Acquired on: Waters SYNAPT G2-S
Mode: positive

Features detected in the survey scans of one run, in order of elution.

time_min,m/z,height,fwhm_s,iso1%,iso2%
14.01,708.591,5.6e2,21,-,-
14.01,703.526,4.9e2,50,-,-
14.01,656.572,4.6e2,19,-,-
14.01,327.204,4.2e2,19,-,-
14.01,647.507,4.2e2,23,-,-
14.01,354.288,4.1e2,38,-,-
14.01,481.328,4.0e2,9,-,-
14.01,701.562,3.3e2,19,-,-
14.04,327.083,6.2e2,31,-,-
14.04,249.181,6.1e2,17,-,-
14.04,187.094,6.1e2,63,-,-
14.04,612.526,6.1e2,28,-,-
14.04,216.122,5.6e2,79,-,-
14.04,565.536,5.4e2,56,-,-
14.04,537.504,5.0e2,42,-,-
14.04,737.590,4.9e2,28,-,-
14.04,427.290,4.7e2,59,-,-
14.04,174.145,4.6e2,36,-,-
14.04,703.481,4.5e2,45,-,-
14.04,798.200,3.5e2,19,-,-
14.07,196.152,6.1e2,65,-,-
14.07,146.066,6.0e2,67,-,-
14.07,225.112,5.2e2,15,-,-
14.07,817.574,5.2e2,13,-,-
14.07,453.367,5.1e2,31,-,-
14.07,200.088,4.8e2,32,-,-
14.07,162.084,4.2e2,23,-,-
14.07,283.079,3.7e2,19,-,-
14.07,147.073,3.2e2,15,-,-
14.11,365.210,6.4e2,32,-,-
14.11,579.553,5.3e2,33,-,-
14.11,208.153,4.6e2,55,-,-
14.16,203.103,6.6e2,19,-,-
14.16,245.150,6.6e2,19,-,-
14.16,218.137,6.6e2,76,-,-
14.16,654.624,6.2e2,11,-,-
14.16,167.088,6.1e2,92,-,-
14.16,233.149,5.9e2,69,-,-
14.16,154.128,4.0e2,30,-,-
14.20,455.345,5.2e2,49,-,-
